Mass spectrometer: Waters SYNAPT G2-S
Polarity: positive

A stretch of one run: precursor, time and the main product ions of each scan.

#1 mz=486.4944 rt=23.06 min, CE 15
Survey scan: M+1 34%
Strong (above 30% of base peak):
486.4935,394.4343
Medium (10-30%):
395.4390,240.2647
Weak (below 10%):
444.2087,397.1317,396.4406,395.4308,395.4161,338.6515,333.1006,320.1200,309.0857,307.1520,247.0327,227.2533,226.2475,213.2321,212.2317,207.0298,91.0545,66.9815

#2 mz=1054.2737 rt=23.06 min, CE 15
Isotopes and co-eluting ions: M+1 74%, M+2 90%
Strong (above 30% of base peak):
1054.2878,503.1019,355.0623,341.0116,281.0452,221.0815
Medium (10-30%):
431.0753,430.0833,429.0814,356.0646,342.0132,295.1006,283.0392,282.0499,282.0403,207.0304
Weak (below 10%):
1038.2437,802.1450,400.9785,357.0608,296.0953,263.2184

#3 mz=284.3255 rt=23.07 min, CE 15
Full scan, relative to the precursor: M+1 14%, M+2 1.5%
Strong (above 30% of base peak):
284.3234
Medium (10-30%):
266.9954,175.0614,163.8629,150.0501
Weak (below 10%):
250.9608,223.9345,216.7518,186.1082,172.1092,166.0780,154.0685,149.0045,134.9943,134.0919,129.0836,112.1374,105.8630,95.0617,87.0741,77.0107,75.9646

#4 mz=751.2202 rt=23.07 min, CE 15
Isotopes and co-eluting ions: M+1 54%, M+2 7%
Strong (above 30% of base peak):
225.2443
Medium (10-30%):
751.2210,740.8317,720.3169,712.6943,698.6614,640.0025,634.2160,629.5106,594.5828,518.8725,502.1386,491.9428,429.7450,421.0071,401.0951,393.8241,370.2964,342.7025,318.7087,287.8189,199.1655

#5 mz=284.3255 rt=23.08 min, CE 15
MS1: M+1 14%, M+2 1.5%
Strong (above 30% of base peak):
284.3272
Medium (10-30%):
166.0825
Weak (below 10%):
269.0410,267.0208,266.9977,251.9624,250.9621,225.9865,211.0060,200.1197,185.9576,178.9976,163.9180,163.0611,133.0718,131.0857,127.0037,116.9282,114.8922,79.0264

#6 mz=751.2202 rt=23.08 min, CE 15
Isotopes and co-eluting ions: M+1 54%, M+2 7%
Strong (above 30% of base peak):
751.2151
Medium (10-30%):
740.5885,729.8424,710.3259,699.5109,591.1287,576.2587,538.8848,530.2685,460.4161,432.9140,401.1448,400.6632,354.6805,301.9748,227.1937,222.8402,135.1036,112.8933
Weak (below 10%):
215.1480,128.0963,114.8887

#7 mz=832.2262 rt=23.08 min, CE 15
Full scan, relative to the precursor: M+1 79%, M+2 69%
Strong (above 30% of base peak):
356.0644,355.0631,281.0462,266.9948
Medium (10-30%):
832.2281,832.2142,415.0299,400.9762,357.0615,341.0106,283.0426,282.0442,221.0845,221.0787,207.0297,147.0627
Weak (below 10%):
505.1021,429.0768,358.0546,341.0161,328.9550,267.9975

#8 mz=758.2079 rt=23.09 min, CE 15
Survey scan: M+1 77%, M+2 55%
Strong (above 30% of base peak):
503.0971,341.0115,282.0468,281.0453,221.0810
Medium (10-30%):
758.2132,429.0797,415.0284,355.0620,326.9601,266.9936,222.0804,207.0281,147.0625
Weak (below 10%):
431.0784,430.0846,417.0253,356.0693,343.0115,342.0129,283.0467,73.0447

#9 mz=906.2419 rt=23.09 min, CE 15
Strong (above 30% of base peak):
906.2446,430.0839,429.0794,356.0639,355.0711,355.0613,341.0127,281.0461,266.9909,221.0805,207.0293
Medium (10-30%):
431.0788,430.0705,417.0276,400.9727,357.0620,343.0058,342.0144,282.0465,281.0634,266.9984,147.0636

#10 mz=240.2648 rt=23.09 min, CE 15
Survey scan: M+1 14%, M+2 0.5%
Strong (above 30% of base peak):
240.2628
Medium (10-30%):
235.8221,197.8500,76.9263
Weak (below 10%):
227.1278,226.0687,225.0321,209.9495,203.9615,196.9601,190.1702,185.0678,177.0025,158.9787,157.9751,133.0455,57.0612

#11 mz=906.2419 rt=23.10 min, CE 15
Strong (above 30% of base peak):
906.2437,430.0776,429.0812,355.0628,342.0115,341.0126,281.0457,221.0796,207.0271
Medium (10-30%):
431.0719,430.0878,400.9772,356.0652,343.0106,266.9943,222.0784
Weak (below 10%):
690.8954,401.9850,326.9681,295.0932,267.9937,73.0463

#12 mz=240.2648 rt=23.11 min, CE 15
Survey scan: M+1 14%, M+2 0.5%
Strong (above 30% of base peak):
240.2634
Medium (10-30%):
199.0976,179.0644,98.9718
Weak (below 10%):
238.2460,237.9093,191.2043,172.0829,169.0776,149.0660,145.0954,140.1053,129.0670,128.1053,97.0754,76.9261

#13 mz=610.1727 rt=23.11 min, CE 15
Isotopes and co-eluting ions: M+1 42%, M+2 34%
Strong (above 30% of base peak):
400.9766,356.0644,355.0642,281.0444,266.9949
Medium (10-30%):
357.0707,357.0571,282.0428,267.9951,223.0785,221.0846,221.0790,147.0639
Weak (below 10%):
610.1742,469.8794,452.4761,266.0144,250.9632,242.1818,222.0812,127.9545,114.8932

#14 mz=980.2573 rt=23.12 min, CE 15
Strong (above 30% of base peak):
503.0974,429.0812,355.0602,341.0157,281.0455,221.0813,207.0296
Medium (10-30%):
980.2577,504.0986,431.0822,430.0821,415.0292,357.0608,356.0662,355.0672,342.0110,341.0046,282.0466,266.9975,147.0629,73.0449
Weak (below 10%):
283.0426

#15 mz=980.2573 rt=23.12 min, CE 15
Strong (above 30% of base peak):
980.2576,429.0807,355.0626,341.0115,282.0468,281.0460,221.0808,147.0638
Medium (10-30%):
504.1022,503.0925,432.0797,430.0797,415.0294,357.0592,356.0670,343.0082,342.0126,266.9944,222.0838,208.0294,207.0281,73.0454

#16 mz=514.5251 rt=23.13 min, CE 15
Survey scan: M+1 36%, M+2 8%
Strong (above 30% of base peak):
514.5239,422.4645
Medium (10-30%):
423.4660,240.2643
Weak (below 10%):
512.5585,485.1706,460.5648,425.6767,424.4707,423.1776,412.2252,405.2611,395.7058,369.9209,345.1283,268.2975,241.2678,227.1808,226.2470,195.1412,91.0540,58.0638

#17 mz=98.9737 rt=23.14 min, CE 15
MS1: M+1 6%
Strong (above 30% of base peak):
62.5662,52.5568

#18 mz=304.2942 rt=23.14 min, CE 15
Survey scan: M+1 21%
Strong (above 30% of base peak):
304.2939,212.2336,91.0532
Weak (below 10%):
269.8120,268.9691,266.1496,265.0653,252.0022,249.9822,214.2458,213.2424,213.2364,204.9783,204.1686,194.9650,179.9662,154.8421,92.0577,92.0547,82.0263,65.0385,58.0638

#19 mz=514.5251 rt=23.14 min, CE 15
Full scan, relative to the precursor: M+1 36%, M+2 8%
Strong (above 30% of base peak):
514.5253,422.4634
Medium (10-30%):
423.4670,240.2655
Weak (below 10%):
440.9053,440.1868,424.4838,424.4747,423.1865,422.4915,376.7543,332.1412,318.1112,306.1159,296.3254,268.2977,253.0805,242.2700,241.2693,227.2542,226.2500,91.0513

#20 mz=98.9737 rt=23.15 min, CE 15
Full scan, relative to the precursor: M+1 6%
Strong (above 30% of base peak):
87.7492

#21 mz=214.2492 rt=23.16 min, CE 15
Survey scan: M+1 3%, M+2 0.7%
Strong (above 30% of base peak):
208.0833,188.0897,165.0010,145.9986,131.9285,130.1501,127.8595,126.8329,125.0425,102.9205,57.9879
Medium (10-30%):
197.9857,195.8651,178.0072,168.8697,149.8613,148.0750,133.9324,127.9801,110.9878,89.9570,76.9730

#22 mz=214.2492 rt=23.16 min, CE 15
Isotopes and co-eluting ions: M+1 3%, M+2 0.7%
Strong (above 30% of base peak):
214.2495,136.0977
Medium (10-30%):
199.8736,193.0987,186.0426,175.8436,172.0451,171.0751,133.9248,132.0646,60.9696

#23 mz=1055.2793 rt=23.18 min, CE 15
Strong (above 30% of base peak):
1055.2770,355.0628,281.0448,221.0811
Medium (10-30%):
980.2633,913.0395,431.0745,430.0815,429.0838,415.0264,357.0626,356.0644,342.0136,341.0128,283.0475,282.0455,266.9950,222.0831,207.0299,207.0241,147.0634,73.0462

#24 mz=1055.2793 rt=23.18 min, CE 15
Strong (above 30% of base peak):
1055.2725,355.0643,341.0114,281.0452,221.0808
Medium (10-30%):
504.0936,503.0983,429.0822,415.0276,357.0638,356.0631,282.0465,222.0802,207.0289
Weak (below 10%):
400.9717,343.0126,342.0210,342.0116,283.0454,266.9911,147.0657,147.0612

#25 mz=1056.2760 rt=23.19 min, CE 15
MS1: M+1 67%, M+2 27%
Strong (above 30% of base peak):
1056.2826,430.0848,429.0820,356.0657,355.0665,341.0107,282.0476,281.0481,221.0806
Medium (10-30%):
1054.2761,982.2577,906.2379,554.0859,431.0871,357.0622,356.0719,343.0063,342.0110,283.0464,222.0788,207.0287,147.0649

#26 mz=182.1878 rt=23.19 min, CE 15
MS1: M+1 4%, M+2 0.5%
Strong (above 30% of base peak):
182.1868,126.0722,102.0949,98.9718,94.0827

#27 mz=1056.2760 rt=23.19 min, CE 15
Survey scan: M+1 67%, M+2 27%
Strong (above 30% of base peak):
1056.2853,1056.2642,431.0807,429.0840,356.0693,356.0608,355.0656,342.0110,341.0091,283.0411,282.0463,281.0463,221.0799,207.0274
Medium (10-30%):
430.0857,357.0594,268.9835,266.9916,223.0784,222.0764,208.0311,147.0639

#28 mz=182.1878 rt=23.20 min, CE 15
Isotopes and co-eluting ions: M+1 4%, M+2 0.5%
Strong (above 30% of base peak):
182.1902,168.0442,165.0263,127.0521,123.0895

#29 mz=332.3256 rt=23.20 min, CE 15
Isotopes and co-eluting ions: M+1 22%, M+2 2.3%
Strong (above 30% of base peak):
332.3255,240.2642
Medium (10-30%):
91.0530
Weak (below 10%):
241.2682,92.0565

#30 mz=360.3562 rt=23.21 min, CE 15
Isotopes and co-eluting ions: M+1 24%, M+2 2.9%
Strong (above 30% of base peak):
360.3560,268.2958
Medium (10-30%):
91.0528
Weak (below 10%):
347.0861,270.3005,269.2984,238.2098,65.0390

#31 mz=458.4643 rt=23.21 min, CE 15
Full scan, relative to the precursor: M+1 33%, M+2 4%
Strong (above 30% of base peak):
458.4641,366.4036
Medium (10-30%):
367.4058,212.2328
Weak (below 10%):
452.2661,443.3204,443.3051,429.0793,389.6897,380.9198,376.1273,368.4088,366.1133,316.6814,213.2415,213.2362,195.0787,156.1721,138.0542,116.9297,91.0541,58.0822

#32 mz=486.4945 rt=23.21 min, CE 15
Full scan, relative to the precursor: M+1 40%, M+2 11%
Strong (above 30% of base peak):
486.5001,486.4897,395.4388,394.4348
Medium (10-30%):
240.2634,212.2340
Weak (below 10%):
455.1523,434.4033,429.7537,429.2759,404.8170,403.1959,395.1482,394.9523,394.3578,393.3257,330.3044,319.3559,241.2680,226.2487,199.2210,91.0526

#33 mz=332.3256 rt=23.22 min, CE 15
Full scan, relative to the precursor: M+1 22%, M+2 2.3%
Strong (above 30% of base peak):
332.3257,240.2641
Medium (10-30%):
91.0530
Weak (below 10%):
241.2672,92.0563,58.0644

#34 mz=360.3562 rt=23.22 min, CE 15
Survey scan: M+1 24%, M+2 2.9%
Strong (above 30% of base peak):
360.3561,268.2953
Medium (10-30%):
91.0530
Weak (below 10%):
342.4152,270.3041,269.2993,213.0523,135.0809,92.0563,91.1118,65.0377

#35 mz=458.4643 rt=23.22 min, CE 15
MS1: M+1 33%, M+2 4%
Strong (above 30% of base peak):
458.4634,366.4035,212.2344
Medium (10-30%):
367.4085
Weak (below 10%):
446.2290,384.9014,374.4359,369.0056,368.0793,367.0872,284.9165,278.1396,215.2389,213.2342,212.7903,212.2559,199.2210,198.2199,178.1302,109.0514,91.0528,80.9457

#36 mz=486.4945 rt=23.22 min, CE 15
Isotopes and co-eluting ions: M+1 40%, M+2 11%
Strong (above 30% of base peak):
486.4957,394.4328
Medium (10-30%):
395.4374,240.2648
Weak (below 10%):
397.4480,395.9568,395.3654,365.1375,352.0620,332.3254,306.1071,303.1973,240.2709,228.2650,213.2380,212.2344,212.2298,198.2191,172.0688,169.0822,159.1138,91.0530

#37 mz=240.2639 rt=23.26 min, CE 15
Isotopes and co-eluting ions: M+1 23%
Strong (above 30% of base peak):
240.2668,240.2614,185.2039
Medium (10-30%):
230.8086,223.0990,214.1115,204.1185,195.1088,190.0166,184.0337,182.1191,180.0968,176.9851,157.8193,119.1000,65.0383
Weak (below 10%):
175.0239,90.1247

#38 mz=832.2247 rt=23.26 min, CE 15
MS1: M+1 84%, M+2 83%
Strong (above 30% of base peak):
356.0637,355.0630,281.0465,266.9946,221.0809
Medium (10-30%):
832.2282,415.0327,357.0610,341.0062,326.9583,282.0471,222.0827,207.0276
Weak (below 10%):
431.0804,430.0807,429.0757,400.9763,342.0084,341.0140,267.9944,147.0651,147.0614

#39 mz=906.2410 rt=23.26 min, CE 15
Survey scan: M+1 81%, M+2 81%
Strong (above 30% of base peak):
906.2396,430.0817,429.0816,355.0635,341.0120,281.0437,221.0797,207.0270
Medium (10-30%):
356.0603,342.0112,326.9631,282.0437,266.9891,222.0798,147.0667
Weak (below 10%):
400.9728,381.2079,357.0573,356.0702,343.0037,266.9976,73.0445

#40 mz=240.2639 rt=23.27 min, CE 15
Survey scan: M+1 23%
Strong (above 30% of base peak):
240.2661
Weak (below 10%):
162.0885,158.9732,133.9800,119.0572,98.9747,67.0515

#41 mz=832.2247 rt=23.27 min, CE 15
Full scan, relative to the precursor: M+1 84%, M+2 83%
Strong (above 30% of base peak):
356.0682,355.0636,281.0478,221.0808
Medium (10-30%):
832.2222,415.0292,400.9784,357.0609,356.0586,341.0120,326.9602,282.0471,266.9960,207.0309,147.0650
Weak (below 10%):
781.7907,503.0984,429.0801,311.2866,283.0401,88.9666,73.0462

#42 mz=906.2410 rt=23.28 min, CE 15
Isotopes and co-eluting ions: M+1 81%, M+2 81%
Strong (above 30% of base peak):
906.2363,429.0806,356.0652,355.0631,341.0107,281.0454,221.0799
Medium (10-30%):
430.0810,400.9788,343.0069,342.0132,266.9915,207.0285,147.0642,73.0456
Weak (below 10%):
474.9981,431.0807,357.0583,326.9542,283.0427,222.0835,207.0248

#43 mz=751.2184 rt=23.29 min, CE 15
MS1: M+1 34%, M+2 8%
Strong (above 30% of base peak):
720.0178,700.9636,699.1349,698.0187,664.4879,611.6832,599.0193,569.4486,537.4821,531.2300,496.0519,477.9702,468.9915,440.3275,388.7614,378.8714,340.6580,250.0964,222.0316,174.9302,111.9234,93.9639

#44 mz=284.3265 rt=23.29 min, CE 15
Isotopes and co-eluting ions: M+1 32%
Strong (above 30% of base peak):
284.3267
Weak (below 10%):
265.0192,262.0210,228.1236,225.1216,223.0842,210.8726,183.0249,178.9975,176.9826,175.2248,121.1026,99.9800,91.0525,78.9130

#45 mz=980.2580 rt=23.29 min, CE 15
Strong (above 30% of base peak):
980.2523,429.0779,355.0628,342.0136,341.0117,281.0455,221.0792,207.0301
Medium (10-30%):
980.2725,577.1764,503.0990,430.0774,416.0299,415.0314,400.9752,357.0596,356.0618,295.1006,282.0477,266.9933,222.0891,147.0634

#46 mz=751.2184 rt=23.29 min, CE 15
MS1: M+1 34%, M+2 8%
Strong (above 30% of base peak):
751.2291,743.7911,733.5106,663.0496,651.1091,634.1562,610.9702,601.5381,587.6639,560.0386,550.3517,527.9720,515.4808,485.3965,450.8643,414.9986,313.2451,269.2702,244.9176,198.0137,133.0789,112.8950

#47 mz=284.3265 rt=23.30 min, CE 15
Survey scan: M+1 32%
Strong (above 30% of base peak):
284.3269
Weak (below 10%):
268.2059,251.2289,249.9852,243.1430,242.0330,240.2305,227.0813,226.2172,219.7723,214.0348,204.9651,199.0944,191.9622,186.9707,185.1699,154.0847,146.0557,112.8941,111.0785

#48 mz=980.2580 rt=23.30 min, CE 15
Strong (above 30% of base peak):
980.2607,429.0794,341.0115,282.0468,281.0455,221.0811,207.0284,147.0643
Medium (10-30%):
503.1058,503.0942,431.0758,430.0791,415.0328,415.0242,356.0643,355.0672,355.0597,343.0041,342.0102,283.0419,266.9956,223.0771

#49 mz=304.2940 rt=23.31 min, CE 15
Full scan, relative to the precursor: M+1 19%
Strong (above 30% of base peak):
304.2939,212.2329,91.0531
Medium (10-30%):
213.2359
Weak (below 10%):
293.0575,255.8244,250.9573,248.1442,248.0604,214.2472,205.0140,204.1760,178.9586,175.1339,162.1915,136.0730,111.0540,111.0061,92.0564,74.9028,57.9355,50.0728

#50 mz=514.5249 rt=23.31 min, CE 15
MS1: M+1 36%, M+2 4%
Strong (above 30% of base peak):
514.5237,422.4651
Medium (10-30%):
423.4660,240.2627
Weak (below 10%):
487.8708,426.8497,424.4674,423.9979,401.1906,396.1849,356.9401,347.1473,337.2701,332.1358,315.2958,254.0935,241.2692,240.2708,226.2474,200.0776,91.0544,58.0649

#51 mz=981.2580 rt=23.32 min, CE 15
Strong (above 30% of base peak):
981.2633,429.0797,356.0655,355.0632,343.0093,341.0116,281.0463,221.0798
Medium (10-30%):
981.2480,872.0750,598.8241,504.1051,503.0998,430.0818,416.0388,415.0315,342.0120,283.0456,282.0460,266.9898,222.0826,207.0312

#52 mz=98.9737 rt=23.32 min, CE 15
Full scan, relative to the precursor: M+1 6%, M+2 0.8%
Strong (above 30% of base peak):
65.1783

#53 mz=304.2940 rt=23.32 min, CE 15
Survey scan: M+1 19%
Strong (above 30% of base peak):
304.2952,212.2334,91.0533
Weak (below 10%):
251.9617,251.1699,248.9883,248.1864,222.9283,213.2394,213.2302,196.9323,193.8543,177.1366,146.0870,132.0801,126.0520,104.1063,99.0021,92.0576,81.0685,65.0382,58.0645

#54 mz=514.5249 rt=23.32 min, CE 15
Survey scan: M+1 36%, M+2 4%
Strong (above 30% of base peak):
514.5244,422.4642
Medium (10-30%):
423.4691,240.2634
Weak (below 10%):
465.0501,424.4692,422.7631,422.3317,379.8822,355.1280,333.1389,313.9301,268.2932,241.2738,241.2619,206.2145,112.8932,92.0551,91.0544,91.0513,85.1020,58.0639

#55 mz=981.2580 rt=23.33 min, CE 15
Strong (above 30% of base peak):
981.2595,429.0771,415.0303,355.0630,341.0102,281.0457,221.0803,207.0283,73.0455
Medium (10-30%):
503.0994,430.0836,430.0728,357.0629,356.0646,343.0038,342.0113,283.0388,282.0499,222.0823
Weak (below 10%):
787.1572,296.0981,283.0457

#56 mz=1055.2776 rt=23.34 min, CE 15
Strong (above 30% of base peak):
1055.2814,356.0633,355.0644,341.0114,281.0465,221.0801
Medium (10-30%):
504.0967,429.0785,415.0305,357.0657,282.0494,266.9951,207.0330,207.0263
Weak (below 10%):
987.8318,589.6843,505.0949,503.0999,429.0887,357.0573,342.0145,337.6851

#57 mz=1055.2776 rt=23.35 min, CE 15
Strong (above 30% of base peak):
356.0663,355.0622,281.0468,221.0781
Medium (10-30%):
1055.2882,503.0959,430.0865,429.0760,415.0316,357.0679,357.0590,343.0095,341.0137,283.0447,282.0459,266.9957,221.0844,207.0288,147.0612,73.0456
Weak (below 10%):
222.0875,147.0657

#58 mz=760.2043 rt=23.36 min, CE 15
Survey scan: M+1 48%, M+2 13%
Strong (above 30% of base peak):
760.2027,343.0078,342.0122,341.0128,283.0455,282.0429,281.0456,221.0834,207.0303,147.0632
Medium (10-30%):
504.0957,417.0274,415.0290,394.3404,357.0587,356.0614,326.9579,312.3139,284.0433,282.0501,222.0831,221.0786

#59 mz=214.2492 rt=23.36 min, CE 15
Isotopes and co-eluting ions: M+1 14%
Strong (above 30% of base peak):
214.2480,163.1267
Medium (10-30%):
196.0742,181.1413,169.0393,156.9568,129.0651

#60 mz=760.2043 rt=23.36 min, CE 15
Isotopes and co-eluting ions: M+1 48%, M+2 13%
Strong (above 30% of base peak):
760.2018,343.0096,283.0428,282.0464,281.0457
Medium (10-30%):
431.0772,429.0805,417.0378,417.0261,415.0241,355.0685,342.0066,341.0145,300.0574,284.0430,283.0525,223.0784,222.0841,221.0803,207.0267,148.0643,147.0630

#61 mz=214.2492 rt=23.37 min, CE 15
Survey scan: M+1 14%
Strong (above 30% of base peak):
214.2490,187.1241,133.9952,99.0348
Medium (10-30%):
201.0450,198.0768,169.2184,128.8453,115.9076

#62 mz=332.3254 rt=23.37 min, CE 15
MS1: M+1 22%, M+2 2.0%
Strong (above 30% of base peak):
332.3252,240.2647
Medium (10-30%):
91.0530
Weak (below 10%):
242.2713,241.2686,92.0564,58.0643

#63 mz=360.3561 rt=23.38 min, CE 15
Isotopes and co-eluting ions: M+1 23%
Strong (above 30% of base peak):
360.3558,268.2949
Medium (10-30%):
269.2992,91.0532
Weak (below 10%):
323.0365,270.8581,231.1441,210.0680,135.0805,98.1029,92.0540
